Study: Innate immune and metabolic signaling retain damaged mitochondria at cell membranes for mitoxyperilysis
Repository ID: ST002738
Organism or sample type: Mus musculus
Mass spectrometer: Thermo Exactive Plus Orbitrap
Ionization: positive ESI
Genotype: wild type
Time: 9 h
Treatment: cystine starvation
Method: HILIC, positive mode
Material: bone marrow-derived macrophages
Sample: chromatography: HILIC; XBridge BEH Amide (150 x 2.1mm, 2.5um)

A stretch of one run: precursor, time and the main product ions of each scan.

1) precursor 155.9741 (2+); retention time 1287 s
70.9579   19
72.9371   5
83.0603   3
88.9683   4
90.9476   2
95.0603   6
110.0712   100
111.9843   21
129.9949   3
132.9582   60
150.9687   39
155.9741   5
173.9846   3

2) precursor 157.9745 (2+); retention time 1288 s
57.9350   6
72.0808   3
75.9453   4
93.9559   7
98.9611   3
98.9753   5
110.0711   4
116.9719   100
131.9954   9
134.9585   9
134.9962   2
152.9691   34
170.9798   6
175.9851   5

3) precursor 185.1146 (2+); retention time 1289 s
60.0810   4
61.0843   9
69.0699   1
72.0807   1
86.0964   1
87.0998   55
91.6228   2
107.0855   1
109.1013   1
121.1013   1
124.9998   23
126.0032   16
185.1148   100

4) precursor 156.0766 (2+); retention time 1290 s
70.9579   13
72.9371   3
83.0603   2
88.9683   3
95.0603   7
110.0712   100
111.9843   14
129.9949   3
132.9582   38
150.9688   31
156.0767   20
173.9847   2

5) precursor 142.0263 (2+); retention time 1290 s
55.0546   42
57.0702   100
60.0446   16
83.0856   12
97.0647   6
101.0961   8
116.9719   4
118.9673   20
119.0188   8
142.0263   16
149.9718   2

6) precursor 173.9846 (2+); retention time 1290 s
70.0651   4
70.9579   17
72.9371   5
88.9684   8
90.9476   5
111.9844   49
129.9951   25
131.9743   100
132.9582   76
149.9848   53
150.9688   95
155.9742   45
173.9848   43
191.9953   9

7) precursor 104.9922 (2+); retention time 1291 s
58.9952   17
59.0493   24
61.0287   29
67.2794   16
68.1178   17
72.0278   16
78.3892   19
82.2361   18
87.0439   100
88.4723   21
95.0491   24
106.9523   17
108.7252   22
113.4742   18

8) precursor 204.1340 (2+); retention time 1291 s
84.0444   3
84.0807   100
101.1073   6
126.0549   4
129.1022   70
130.0862   48
138.0549   4
141.1022   14
144.0654   2
147.1127   31
169.0970   5
186.1237   4
187.1076   10
204.1342   13

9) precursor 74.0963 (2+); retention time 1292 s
56.0498   1
57.0338   1
74.0964   100

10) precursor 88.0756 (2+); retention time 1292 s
60.0446   2
70.0652   34
71.0492   2
72.9981   4
88.0757   100

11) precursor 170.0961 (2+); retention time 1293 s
59.0606   1
68.0496   1
70.0652   3
72.0809   2
92.0495   8
93.0573   7
96.0682   2
97.0759   1
109.0761   5
111.0917   23
112.0757   1
124.0870   32
170.0966   100

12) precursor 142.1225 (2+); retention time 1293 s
55.0546   41
57.0702   100
59.0494   3
60.0446   16
83.0855   10
97.0648   10
101.0962   11
114.0914   3
116.9718   3
118.9675   23
119.0191   8
142.1228   24
148.1339   2
160.0455   3

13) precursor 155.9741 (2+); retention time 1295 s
70.9579   8
83.0603   3
88.9684   2
95.0603   6
110.0713   100
111.9844   9
132.9582   25
150.9688   20
155.9742   2

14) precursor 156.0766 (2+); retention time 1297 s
70.9579   6
83.0603   3
95.0603   6
110.0713   100
111.9843   6
132.9582   19
150.9688   14
156.0768   20

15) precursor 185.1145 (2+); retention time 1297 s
57.0701   1
60.0809   4
61.0843   4
83.0854   1
86.0964   1
87.0998   38
105.1101   1
109.1008   1
124.9999   21
126.0031   11
131.6004   1
139.0756   1
181.8699   1
185.1148   100

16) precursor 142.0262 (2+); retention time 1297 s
55.0545   42
57.0702   100
60.0446   12
83.0855   11
91.6225   3
97.0647   8
98.0964   2
101.0959   6
118.9673   16
119.0191   11
137.0293   2
142.0264   12

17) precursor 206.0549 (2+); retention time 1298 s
84.0808   38
85.0841   14
86.0964   31
129.1022   21
130.0862   7
130.1056   9
131.0898   7
131.1064   5
132.0908   13
146.9818   100
147.1129   6
149.1168   7
189.1123   5
206.0550   16

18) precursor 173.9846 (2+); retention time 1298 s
70.0652   6
70.9579   19
88.9684   4
111.9844   42
113.9637   4
129.9949   18
131.9742   100
132.0808   15
132.9583   84
149.9848   53
150.9688   94
155.9742   45
173.9847   44
191.9957   5

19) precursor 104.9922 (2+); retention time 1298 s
54.1434   12
55.2198   15
59.5355   14
61.0286   28
67.2849   13
67.5433   13
69.2323   13
72.2093   13
75.2747   13
80.8255   16
87.0441   100
95.0491   33
100.9038   14
103.2240   14

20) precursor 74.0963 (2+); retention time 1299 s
56.0498   1
57.0338   1
74.0964   100

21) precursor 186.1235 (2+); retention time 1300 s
84.0807   15
86.0964   3
124.9375   14
129.1022   100
138.0549   3
139.0868   3
141.1022   2
169.0971   10
186.1247   6

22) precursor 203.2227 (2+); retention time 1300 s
58.0654   7
72.0808   5
84.0808   12
112.1121   98
129.1386   100
203.2230   5

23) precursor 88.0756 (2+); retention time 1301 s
56.0498   1
60.0447   2
70.0652   33
71.0492   2
72.9981   4
88.0757   100

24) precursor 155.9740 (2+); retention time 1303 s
83.0603   3
95.0603   6
110.0713   100
132.9583   4
150.9689   4

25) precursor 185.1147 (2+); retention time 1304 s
60.0810   1
61.0843   1
67.0543   1
83.0853   1
86.0964   1
87.0998   28
91.6220   1
107.0855   1
124.9999   15
126.0031   8
129.0182   3
158.5131   1
167.1064   1
185.1149   100

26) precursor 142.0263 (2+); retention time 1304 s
55.0546   56
57.0702   100
60.0446   17
83.0855   13
97.0648   9
101.0085   2
101.0961   7
114.0912   2
116.9720   2
118.9674   13
119.0189   17
137.0293   3
142.0265   18
160.0455   4

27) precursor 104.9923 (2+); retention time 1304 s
52.8083   14
70.3737   13
87.0441   100
88.8050   16
89.4255   17
91.6218   15
95.0491   33
111.0311   19
123.4828   15

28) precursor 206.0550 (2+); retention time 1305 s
84.0808   30
85.0841   10
86.0875   6
86.0964   30
101.1074   3
116.0530   7
129.1022   14
130.0864   7
130.1058   8
131.0897   5
132.0908   10
146.9818   100
149.1175   6
206.0552   19

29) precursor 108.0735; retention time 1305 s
81.0447   100
90.0631   12

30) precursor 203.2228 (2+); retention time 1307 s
58.0654   7
70.0651   2
72.0808   5
84.0808   10
112.1121   93
116.0706   3
129.1386   100
203.2230   5

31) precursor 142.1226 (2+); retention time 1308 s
55.0546   49
57.0702   100
59.0494   3
60.0447   16
72.0807   3
83.0855   11
97.0648   11
101.0084   3
101.0960   11
118.9675   11
119.0190   22
125.1072   3
137.0296   3
142.1227   27

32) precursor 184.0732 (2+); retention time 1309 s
60.0810   13
71.0730   1
86.0964   58
98.9841   2
104.1070   1
124.9999   38
184.0733   100

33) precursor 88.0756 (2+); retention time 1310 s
56.0498   2
60.0446   1
70.0652   30
71.0492   1
72.9980   3
88.0757   100

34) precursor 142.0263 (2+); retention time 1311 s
55.0546   52
57.0702   100
59.0606   3
60.0446   15
72.0808   3
83.0855   13
97.0648   9
101.0083   3
101.0961   10
118.9674   18
119.0189   21
125.1074   4
142.0264   13
160.0455   4

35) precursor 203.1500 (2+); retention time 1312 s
58.0654   8
70.0652   37
71.0604   14
72.0808   8
84.0808   10
88.0869   26
112.1121   95
115.0867   8
116.0706   47
129.1386   100
133.0972   8
158.1288   19
172.1080   11
203.1503   49

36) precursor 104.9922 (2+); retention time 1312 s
51.5601   10
54.7080   11
56.5780   10
57.3116   10
61.0285   20
79.7428   13
81.4349   11
85.4191   11
85.4690   12
87.0441   100
90.3123   13
95.0492   21

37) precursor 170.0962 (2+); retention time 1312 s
59.0606   2
68.0496   2
70.0652   3
72.0808   1
92.0495   8
93.0573   8
96.0682   1
109.0761   6
111.0917   24
112.0755   1
124.0870   35
170.0966   100

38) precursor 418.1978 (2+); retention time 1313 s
60.0447   76
69.0448   41
70.0652   100
74.0601   43
99.0553   66
112.0869   39
115.0867   30
117.0658   65
127.0502   47
131.0816   32
139.0504   24
145.0608   40
203.1027   83
227.1138   32

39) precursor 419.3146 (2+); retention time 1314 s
57.0702   53
70.0652   3
71.0856   100
85.1012   52
149.0234   87
175.1192   3

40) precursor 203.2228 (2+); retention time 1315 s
58.0654   4
70.0652   82
71.0604   26
72.0808   12
84.0808   8
88.0869   69
112.1121   53
115.0866   13
116.0706   100
129.1386   52
133.0972   12
158.0924   14
158.1288   53
172.1080   14

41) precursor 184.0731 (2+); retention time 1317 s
60.0810   11
71.0730   1
86.0964   54
98.9841   2
104.1069   2
124.9999   39
125.1074   2
184.0734   100

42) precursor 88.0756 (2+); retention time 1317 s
56.0498   1
60.0447   2
70.0652   31
71.0492   2
72.9981   4
88.0757   100

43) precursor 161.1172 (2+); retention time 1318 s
59.0494   6
72.0808   9
79.0543   6
87.0441   100
101.3838   5
105.0698   10
107.0255   5
118.9675   5
119.0854   9
119.9676   21
133.0648   12
133.1011   6
154.6112   5
174.1007   5

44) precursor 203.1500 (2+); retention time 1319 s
70.0652   64
71.0604   17
72.0808   6
88.0869   55
112.0869   2
112.1121   13
115.0866   9
116.0706   76
129.1386   13
133.0971   6
158.0924   10
158.1288   42
172.1081   9
203.1503   100

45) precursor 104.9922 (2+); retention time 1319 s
57.3419   9
58.6121   9
61.0286   25
61.5575   8
67.1479   9
73.3578   11
79.7667   10
87.0441   100
88.0757   17
91.4130   10
95.0492   13
95.1790   13
99.6665   10
100.3456   10

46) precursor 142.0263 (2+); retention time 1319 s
55.0546   51
57.0702   100
60.0446   23
83.0855   16
91.6221   15
97.0647   9
101.0083   6
101.0963   5
118.9673   16
119.0190   25
125.1075   3
137.0294   10
142.0265   14
160.0453   9

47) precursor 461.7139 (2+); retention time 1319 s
69.0448   44
70.0652   90
74.0601   37
99.0553   78
113.0711   32
117.0658   95
127.0502   62
131.0816   37
145.0608   60
184.0717   42
185.0921   28
290.1342   67
533.2681   82
620.2984   100

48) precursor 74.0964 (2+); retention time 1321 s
56.0498   1
57.0338   1
74.0964   100

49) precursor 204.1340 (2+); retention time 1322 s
70.0652   6
84.0444   7
84.0808   100
101.1073   6
116.0706   6
117.0739   7
126.0550   8
129.1022   69
130.0863   54
138.0550   6
141.1022   10
147.1128   32
187.1078   9
204.1342   11

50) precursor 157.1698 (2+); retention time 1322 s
58.0654   70
68.9972   6
83.0855   2
84.0808   5
110.0714   9
111.0077   12
111.0688   7
111.0746   38
139.0027   6
140.1434   92
157.1700   100

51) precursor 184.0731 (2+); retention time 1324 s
60.0810   13
71.0731   2
86.0964   64
98.9842   1
104.1069   1
124.9999   40
125.1075   2
184.0734   100

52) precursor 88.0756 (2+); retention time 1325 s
60.0446   2
70.0652   38
71.0493   2
71.0604   1
72.9980   5
88.0757   100

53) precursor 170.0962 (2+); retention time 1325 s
59.0606   2
68.0496   3
70.0652   4
72.0808   2
83.0604   1
92.0494   9
93.0573   10
109.0760   6
111.0917   26
112.0758   1
124.0870   30
170.0966   100

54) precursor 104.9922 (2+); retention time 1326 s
51.4686   18
52.1272   18
58.6695   23
60.5338   18
61.0286   50
67.1452   19
68.5691   21
69.3790   20
79.0543   24
81.8473   20
84.3650   21
87.0441   100
95.0491   42
111.2277   23

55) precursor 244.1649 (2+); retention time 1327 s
70.0652   100
84.0808   22
101.1072   4
129.1022   15
130.0863   15
147.1128   27
209.1288   2
226.1553   3
244.1654   11

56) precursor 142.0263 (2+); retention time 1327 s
55.0546   45
57.0702   100
59.9304   4
60.0446   23
83.0854   14
97.0648   13
101.0083   6
118.0348   5
118.9673   15
119.0190   36
125.1077   4
137.0296   6
142.0264   11
160.0457   12

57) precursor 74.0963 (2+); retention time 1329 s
56.0498   1
57.0338   1
74.0964   100

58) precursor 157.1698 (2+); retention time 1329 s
58.0654   68
68.9972   3
84.0807   3
110.0713   4
111.0077   6
111.0687   4
111.0746   16
139.0027   3
140.1434   86
157.1700   100

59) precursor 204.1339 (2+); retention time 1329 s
70.0652   8
71.0686   6
84.0808   100
101.1074   5
116.0707   7
117.0739   9
129.1022   65
130.0863   52
138.0550   7
141.1023   12
147.1128   33
159.1320   7
187.1078   8
204.1340   10

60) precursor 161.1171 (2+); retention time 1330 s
51.4221   5
57.0702   12
72.0809   43
84.0808   24
85.3457   6
87.0440   100
105.0698   6
118.9675   10
119.0855   11
119.5178   6
119.8417   6
119.9676   11
133.0650   25
133.1012   7

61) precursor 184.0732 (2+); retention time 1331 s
60.0810   14
71.0730   1
86.0964   64
98.9841   3
104.1070   2
124.9998   42
125.1075   4
184.0733   100

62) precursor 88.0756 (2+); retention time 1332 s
56.0498   1
60.0447   3
70.0652   36
71.0492   2
72.9980   4
88.0757   100
91.6211   2

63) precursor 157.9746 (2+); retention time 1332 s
57.9351   7
58.0654   10
72.0808   6
75.9453   5
93.9559   7
98.9753   12
116.9719   100
131.9954   7
134.9587   9
134.9964   6
141.1467   16
152.9692   40
170.9798   6
175.9851   5

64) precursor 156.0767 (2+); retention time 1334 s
83.0603   4
95.0603   6
110.0713   100
132.9583   4
150.9689   5
156.0768   17

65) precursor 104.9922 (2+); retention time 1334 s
58.2536   18
58.9953   23
61.0286   24
68.7202   18
77.2481   20
79.0542   35
85.4456   20
87.0441   100
87.1821   20
88.0756   26
95.0490   23
102.7194   21
103.0542   24
121.9982   24

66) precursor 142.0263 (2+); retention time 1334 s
55.0546   41
57.0702   100
60.0447   19
83.0855   12
97.0648   14
98.0964   4
101.0083   10
101.0962   4
116.9718   3
118.9674   14
119.0190   48
137.0295   9
142.0265   9
160.0456   11

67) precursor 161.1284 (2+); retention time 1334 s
72.0808   100
84.0808   33
130.0863   4
144.1019   28
161.1283   4

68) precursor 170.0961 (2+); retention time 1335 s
59.0606   2
68.0495   2
70.0652   5
92.0494   8
93.0573   9
96.0682   1
109.0760   3
111.0917   28
112.0756   2
124.0870   20
152.0706   1
170.0965   100

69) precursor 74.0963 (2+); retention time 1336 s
56.0498   1
57.0338   1
74.0964   100

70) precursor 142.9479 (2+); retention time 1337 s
55.0545   29
57.0702   9
69.0699   8
71.0604   9
83.0492   8
83.0855   23
84.0808   10
97.0648   9
97.1011   11
115.0868   9
124.9376   100
125.1075   65
126.0913   23
142.9482   56

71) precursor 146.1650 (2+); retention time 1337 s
58.0654   6
72.0808   100
75.0917   7
84.0808   6
112.1121   25
129.1386   17
146.1652   16

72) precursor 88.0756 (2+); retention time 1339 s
56.0497   1
60.0446   3
70.0652   36
71.0492   2
72.9981   4
88.0757   100

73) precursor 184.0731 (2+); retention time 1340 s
60.0810   11
86.0964   56
98.9841   2
104.1069   2
124.9999   40
125.1074   7
184.0734   100

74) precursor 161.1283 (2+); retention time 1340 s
72.0808   100
84.0808   29
144.1019   28
161.1284   4

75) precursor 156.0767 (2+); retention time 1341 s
70.9579   3
83.0603   4
95.0603   7
110.0713   100
111.9843   3
132.9582   9
150.9688   9
156.0767   18

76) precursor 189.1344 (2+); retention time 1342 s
60.0810   43
70.0652   6
74.0713   4
84.0807   100
116.0706   6
126.1025   2
130.0863   94
144.1131   16
144.1383   4
172.1080   4
189.1346   15

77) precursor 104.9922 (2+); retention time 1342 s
53.2586   11
55.0393   11
59.2418   10
59.7199   11
61.0287   14
61.6048   11
64.0213   9
64.1609   10
65.7674   11
85.7796   12
85.8147   11
87.0441   100
87.3740   12
95.0492   33

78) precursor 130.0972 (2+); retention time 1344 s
70.0652   9
71.0492   3
84.0807   100

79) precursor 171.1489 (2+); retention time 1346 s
55.0545   5
72.0444   60
83.0855   21
84.0808   4
89.0709   88
112.0950   2
125.0903   2
130.0862   7
171.1492   100

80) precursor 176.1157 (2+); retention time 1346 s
60.0559   100
61.0529   18
61.0592   18
70.0652   83
71.0685   99
73.0841   7
113.0902   11
116.0706   35
117.0739   86
130.0975   10
131.0946   6
131.1008   32
159.0956   31
176.1157   20

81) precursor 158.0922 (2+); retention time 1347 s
57.9351   5
58.0654   8
70.0652   27
72.0808   5
93.9559   5
98.9753   9
112.0869   30
116.0706   14
116.9719   68
131.9954   5
134.9586   6
141.1467   17
152.9692   26
158.0921   100

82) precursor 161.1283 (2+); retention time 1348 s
72.0808   100
84.0808   36
130.0863   4
144.1019   30
161.1281   4

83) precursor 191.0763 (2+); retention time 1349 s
60.0810   1
73.0285   3
84.0808   4
107.0854   1
130.0862   1
132.0902   1
173.0962   2
191.0767   100

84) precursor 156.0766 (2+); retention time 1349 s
58.0654   3
70.9579   4
83.0604   3
95.0603   6
110.0713   100
111.9844   4
132.9583   9
150.9689   13
156.0768   18

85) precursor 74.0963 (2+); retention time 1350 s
56.0499   1
57.0337   1
74.0964   100

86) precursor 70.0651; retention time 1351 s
68.0495   1
70.0652   100

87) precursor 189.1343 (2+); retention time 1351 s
60.0810   43
70.0652   6
74.0713   3
84.0808   100
116.0706   5
130.0863   89
144.1132   13
144.1383   4
172.1079   4
189.1346   13

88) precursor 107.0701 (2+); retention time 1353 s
50.5429   2
51.1818   2
53.3870   2
63.0443   5
66.4896   3
69.3100   3
78.3126   2
80.0950   3
89.0597   100
107.0703   5
124.9104   3

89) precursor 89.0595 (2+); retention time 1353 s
51.6257   3
52.4298   3
53.4898   3
55.0545   4
57.2437   3
58.0289   4
59.9353   3
64.5152   3
69.8896   3
71.8433   3
72.0444   18
72.0808   15
89.0597   100
106.7156   3

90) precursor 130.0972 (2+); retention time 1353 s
70.0652   12
71.0492   3
84.0808   100
112.0869   2

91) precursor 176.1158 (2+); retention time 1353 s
60.0559   99
61.0529   19
61.0592   19
70.0652   84
71.0685   100
73.0841   7
113.0902   11
116.0706   35
117.0739   92
130.0975   9
131.0946   7
131.1008   34
159.0956   34
176.1157   19
